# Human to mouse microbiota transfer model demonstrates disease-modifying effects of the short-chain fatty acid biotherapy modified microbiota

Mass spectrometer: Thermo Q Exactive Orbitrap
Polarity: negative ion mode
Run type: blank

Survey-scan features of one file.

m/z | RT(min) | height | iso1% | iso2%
432.0293 | 8.85 | 1.6e5 | 14 | -
472.0220 | 8.85 | 1.2e5 | - | -
643.9576 | 8.85 | 9.3e4 | - | -
672.4360 | 8.85 | 5.9e4 | - | -
516.0111 | 8.85 | 5.6e4 | - | -
418.8639 | 8.85 | 3.7e4 | - | -
200.0022 | 8.86 | 1.2e5 | - | -
577.9848 | 8.86 | 8.6e4 | - | -
238.0519 | 8.86 | 4.4e4 | - | -
1114.6174 | 8.86 | 3.7e4 | - | -
326.0651 | 8.88 | 1.7e5 | - | -
537.9929 | 8.88 | 1.2e5 | - | -
621.9748 | 8.88 | 4.4e4 | - | -
118.0410 | 8.88 | 4.1e4 | - | -
410.0474 | 8.88 | 3.6e4 | - | -
366.0576 | 8.90 | 1.6e5 | - | -
220.0789 | 8.90 | 8.1e4 | - | -
119.0500 | 8.90 | 4.7e4 | - | -
515.8508 | 8.90 | 4.5e4 | - | -
124.9716 | 8.90 | 3.8e4 | - | -
749.9209 | 8.91 | 4.8e4 | - | -
344.0761 | 8.91 | 3.7e4 | - | -
683.9493 | 8.93 | 7.2e4 | - | -
818.7090 | 8.93 | 5.2e4 | - | -
100.9982 | 8.97 | 6.1e4 | - | -
100.9737 | 8.99 | 8.7e4 | - | -
761.4756 | 8.99 | 4.2e4 | - | -
352.8633 | 9.01 | 8.4e4 | - | -
425.8436 | 9.01 | 4.1e4 | - | -
606.7805 | 9.02 | 8.6e4 | - | -
198.0993 | 9.02 | 3.6e4 | - | -
598.7953 | 9.04 | 3.7e4 | - | -
405.8463 | 9.07 | 5.2e4 | - | -
1030.6399 | 9.07 | 5.1e4 | - | -
694.8047 | 9.07 | 4.9e4 | - | -
614.7997 | 9.07 | 4.8e4 | - | -
384.8748 | 9.07 | 4.7e4 | - | -
840.6973 | 9.08 | 1.1e5 | - | -
564.7923 | 9.08 | 5.5e4 | - | -
227.0924 | 9.08 | 4.2e4 | - | -
